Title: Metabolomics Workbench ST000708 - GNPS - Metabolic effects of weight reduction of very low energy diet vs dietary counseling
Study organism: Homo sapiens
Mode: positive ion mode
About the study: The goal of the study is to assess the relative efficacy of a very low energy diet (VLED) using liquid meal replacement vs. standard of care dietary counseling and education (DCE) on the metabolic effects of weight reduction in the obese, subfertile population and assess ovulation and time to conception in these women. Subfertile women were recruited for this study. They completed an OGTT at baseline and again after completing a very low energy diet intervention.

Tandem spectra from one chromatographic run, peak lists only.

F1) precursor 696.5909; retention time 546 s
696.5854(1.00),679.5773(0.03),678.6782(0.06),581.5370(0.05),370.3543(0.12),369.3497(0.77),311.2190(0.09),293.2103(0.08)

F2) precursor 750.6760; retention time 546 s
750.6659(1.00),733.5848(0.03),733.4987(0.02),715.5704(0.11),681.6483(0.03),470.3611(0.01),453.3846(0.04),450.3722(0.01)
369.3502(0.06),361.2707(0.01),359.2640(0.01),310.3356(0.01),221.0248(0.02),88.1132(0.23)

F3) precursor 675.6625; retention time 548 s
675.6653(0.12),640.6277(1.00),360.3524(0.19)

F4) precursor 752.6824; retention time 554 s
752.6864(1.00),734.7322(0.01),711.5620(0.01),547.4780(0.02),519.4272(0.02),361.2761(0.02),352.2109(0.02),88.1124(0.22)

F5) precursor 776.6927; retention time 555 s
776.6853(1.00),759.7115(0.01),759.6213(0.01),716.5737(0.01),680.6335(0.01),675.6602(0.03),658.6496(0.01),640.6223(0.13)
577.5187(0.06),503.3795(0.01),479.3799(0.01),369.3533(0.01),360.3585(0.01),184.0695(0.01),88.1126(0.20)

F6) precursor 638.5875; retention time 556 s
621.5949(0.79),620.7145(0.33),620.6914(0.38),620.6541(1.00),603.5401(0.37),603.5117(0.16),589.5965(0.24),370.3951(0.26)
369.3907(0.19),368.3850(0.13),295.2649(0.17),287.3179(0.57),269.2976(0.55),268.2968(0.38)

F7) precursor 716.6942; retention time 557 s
601.4988(0.87),437.3979(0.37),370.3639(0.17),356.9802(1.00),165.0901(0.85),88.1080(0.17),59.0768(0.34),59.0703(0.63)
59.0605(0.76)

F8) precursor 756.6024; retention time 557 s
756.5988(1.00),741.5842(0.01),696.5820(0.28),687.5629(0.02),397.2909(0.02),337.2375(0.14),184.0769(0.02)

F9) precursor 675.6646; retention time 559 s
675.6594(0.14),640.6270(1.00),360.3499(0.15)

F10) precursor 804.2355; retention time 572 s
804.2321(0.76),787.6327(0.08),770.6915(0.08),770.6276(0.15),745.4863(0.14),745.4525(0.09),744.6388(0.10),621.4977(0.13)
613.9042(0.09),611.8758(0.28),601.5070(0.16),577.5211(0.13),545.4550(0.10),519.1293(0.10),509.4550(0.11),508.4322(0.11)
507.4326(0.10),503.1096(0.10),501.6997(0.36),500.6735(0.13),499.6851(0.23),445.1245(0.42),429.1138(0.11),429.0863(0.33)
414.2703(0.35),413.2618(0.21),372.1063(0.12),371.0994(0.90),356.0713(0.14),355.0696(1.00),341.0123(0.21),297.0833(0.21)
281.0565(0.30),267.0096(0.10),266.9979(0.14),223.0622(0.20)

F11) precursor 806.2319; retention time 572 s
806.2252(0.99),788.5876(0.28),623.5074(0.15),613.9012(0.63),577.5434(0.26),577.5198(0.27),549.4788(0.47),502.7064(0.14)
501.6895(1.00),447.1102(0.18),446.1412(0.14),445.1337(0.14),445.1086(0.18),431.1039(0.38),431.0750(0.20),430.0909(0.14)
429.0897(0.22),373.1031(0.19),372.1038(0.37),371.0977(0.56),357.0678(0.52),356.0800(0.54),356.0648(0.13),355.0748(0.57)
341.0190(0.33),297.0880(0.16),283.0522(0.33),282.0556(0.21),281.0489(0.58),268.9911(0.18),267.9966(0.13),266.9932(0.16)
225.0596(0.17),223.0704(0.16),184.0727(0.74),59.0616(0.18)

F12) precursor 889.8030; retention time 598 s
872.7374(0.30),616.4991(0.04),578.5219(1.00),577.5157(0.54),576.5086(0.04)

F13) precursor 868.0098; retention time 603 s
864.9930(0.07),853.7242(0.09),850.7396(0.40),849.6957(0.20),613.8879(0.09),612.9084(0.07),612.8921(0.20),611.9257(0.13)
611.8994(0.16),611.8886(0.20),611.8630(0.25),608.5761(0.06),608.5601(0.09),607.5407(0.08),606.5235(0.06),597.5038(0.07)
580.5398(0.44),580.5209(0.20),579.5185(0.71),578.5367(0.23),578.5125(0.22),577.5202(0.22),576.4891(0.05),565.8499(0.10)
565.8251(0.07),565.7951(0.15),564.8005(0.63),563.7905(1.00),562.7937(0.07),551.5094(0.17),550.4854(0.11),549.4747(0.09)
264.2681(0.05),116.1454(0.11),89.1181(0.30),88.1125(0.85)

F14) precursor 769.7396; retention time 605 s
580.5392(0.17),579.5297(0.05),552.5047(0.48),551.5041(0.16),524.4734(0.43),523.4718(0.18),496.4441(1.00),495.4387(0.52)
468.4110(0.25),467.4095(0.17)

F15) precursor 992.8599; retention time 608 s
992.8557(1.00),975.8030(0.02),932.6672(0.01),829.7643(0.01),820.7426(0.01),603.5421(0.01),601.5160(0.01),601.5039(0.02)
599.4988(0.01),431.0976(0.01),373.0905(0.02),372.0975(0.01),371.1248(0.01),356.0846(0.01),88.1131(0.12)

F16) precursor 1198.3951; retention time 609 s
1198.4020(1.00),1138.6422(0.02),88.1150(0.12)

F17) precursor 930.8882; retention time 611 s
912.8560(0.05),625.5137(0.07),601.5267(0.09),102.1280(1.00)

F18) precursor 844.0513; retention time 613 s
827.6628(0.29),826.8114(0.34),826.7609(0.59),825.7069(0.50),601.5353(0.75),601.5003(1.00),599.5031(0.29),597.4780(0.43)
577.5165(0.49),575.5067(0.14),573.4896(0.24),565.5310(0.14),549.4764(0.27),547.4649(0.72),535.4755(0.81),509.4684(0.53)
299.2557(0.30),233.1894(0.09),184.0725(0.63)

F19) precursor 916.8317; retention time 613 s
916.8223(1.00),899.7678(0.06),898.8561(0.02),612.6047(0.02),605.5447(0.28),603.5351(0.04),88.1125(0.11)

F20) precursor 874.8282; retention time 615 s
871.9796(0.07),857.7496(0.68),839.7374(0.12),603.5278(0.26),602.5213(0.11),601.5122(1.00),600.5054(0.53),599.5016(0.16)
579.5237(0.43),578.5214(0.38),577.5117(0.91),576.5049(0.55),575.4996(0.88),574.4890(0.29),573.4860(0.10),313.2727(0.04)
263.2349(0.05),261.2210(0.04)

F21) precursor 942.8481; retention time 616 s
942.8440(1.00),925.7724(0.01),881.7516(0.01),631.5557(0.01),627.5414(0.01),625.5188(0.01),603.5316(0.01),601.5157(0.02)
599.5013(0.01),575.5060(0.01),88.1131(0.13)

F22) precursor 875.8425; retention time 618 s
872.9898(0.05),858.7596(0.31),840.7480(0.05),604.5350(0.23),603.5327(0.11),602.5201(1.00),601.5165(0.57),578.5194(0.84)
577.5161(0.53),576.5044(0.98),575.5013(0.64)

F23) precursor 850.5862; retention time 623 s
833.7494(0.06),605.5386(0.09),604.5374(0.06),579.5253(0.20),578.5204(0.18),577.5098(1.00),576.5070(0.86),575.5028(0.25)
553.5101(0.49),552.5070(0.48),551.4982(0.44),550.4902(0.26),549.4857(0.12)

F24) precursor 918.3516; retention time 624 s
918.3475(0.88),614.8967(0.24),613.8890(1.00),612.8832(0.23)

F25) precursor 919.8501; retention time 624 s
919.8538(0.35),615.8948(0.35),614.8923(1.00),613.8908(0.50)

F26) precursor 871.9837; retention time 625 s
857.7849(0.25),857.7527(0.44),854.7401(1.00),784.5687(0.48),615.4932(0.32),602.5046(0.21),601.5148(0.94),598.4985(0.63)
597.4760(0.10),589.4712(0.31),574.6094(0.41),572.5795(0.31),264.2655(0.21)

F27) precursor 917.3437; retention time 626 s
917.3446(1.00),614.8942(0.08),613.8915(0.61),612.8845(0.85),611.8788(0.13)

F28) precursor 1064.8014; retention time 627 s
906.7602(1.00),906.7001(0.06),905.7502(0.12),603.5479(0.04),446.1142(0.08),445.1296(0.04),445.1143(0.10),431.0948(0.12)
430.0941(0.04),429.0786(0.04),373.0912(0.08),372.1078(0.12),371.1045(0.30),357.0792(0.05),356.0767(0.05),356.0662(0.09)
355.0691(0.35),341.0285(0.05),341.0064(0.08),282.0458(0.07),281.0639(0.09),281.0456(0.07),268.9948(0.04),267.0049(0.10)

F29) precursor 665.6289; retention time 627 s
370.3540(1.00),369.3501(0.68),368.3383(0.06)

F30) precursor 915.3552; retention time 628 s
618.5474(0.04),616.5336(0.04),613.8893(0.22),612.8813(0.62),611.8757(1.00),610.8707(0.93),609.8660(0.09)

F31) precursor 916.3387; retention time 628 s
916.3382(1.00),613.8878(0.14),612.8842(0.37),611.8759(0.40),610.8737(0.03)

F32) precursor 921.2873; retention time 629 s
616.9001(0.98),616.5078(0.09),615.8928(1.00),614.9008(0.68),613.8759(0.13),612.8838(0.15),611.8730(0.09),578.5261(0.06)
578.5085(0.07),88.1123(0.43)

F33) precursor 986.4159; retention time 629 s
986.4142(1.00),282.0524(0.03),116.1424(0.04),103.1303(0.04),102.1260(0.25),88.1151(0.10)

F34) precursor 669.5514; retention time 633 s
669.5571(1.00),372.3789(0.03),372.3597(0.05),371.3600(0.16),370.3540(0.18),369.3481(0.08),301.2115(0.05),260.2523(0.02)
244.2131(0.01),175.1598(0.01)

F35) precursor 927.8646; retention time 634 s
924.8516(0.05),910.7901(0.61),892.7878(0.06),654.5506(0.23),653.5485(0.08),630.5526(0.04),628.5365(0.52),627.5319(0.26)
626.5193(0.42),625.5154(0.20),606.5527(1.00),605.5484(0.52),604.5375(0.31),603.5316(0.17),580.5375(0.06),578.5190(0.17)
577.5176(0.07),342.3093(0.04),341.3036(0.07),340.2906(0.04),339.2889(0.08),288.2374(0.05),287.2369(0.10),269.2273(0.06)
203.1791(0.07)

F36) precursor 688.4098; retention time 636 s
656.7100(0.22),429.1398(0.09),369.3531(1.00),179.1699(0.06)

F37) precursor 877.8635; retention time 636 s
875.0013(0.07),860.7751(0.21),606.5458(0.09),605.5521(0.04),604.5350(0.92),603.5308(0.62),580.5327(0.34),579.5305(0.25)
578.5184(1.00),577.5146(0.76),576.5037(0.39),575.5009(0.25),265.2514(0.06)

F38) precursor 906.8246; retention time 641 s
906.8340(1.00),889.8077(0.02),633.5715(0.03),632.5670(0.03),631.5677(0.01),609.5662(0.03),608.5655(0.03),607.5521(0.20)
606.5434(0.19),605.5418(0.15),604.5347(0.10),603.5236(0.04),579.5258(0.01),578.5252(0.01),577.5098(0.02),576.5018(0.01)

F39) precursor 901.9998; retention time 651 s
884.8848(0.06),884.8098(0.10),884.7717(0.17),883.7661(0.20),628.5363(0.13),604.6594(0.05),604.5374(0.65),603.5314(0.45)
602.6350(0.07),602.6134(0.16),602.5223(1.00),601.5203(0.38),600.5096(0.19),580.5471(0.04),577.5138(0.06)

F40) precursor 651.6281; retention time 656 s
375.3233(0.16),369.3506(1.00),363.3232(0.82),349.3137(0.05),287.2738(0.04),243.2094(0.06),81.0705(0.09)
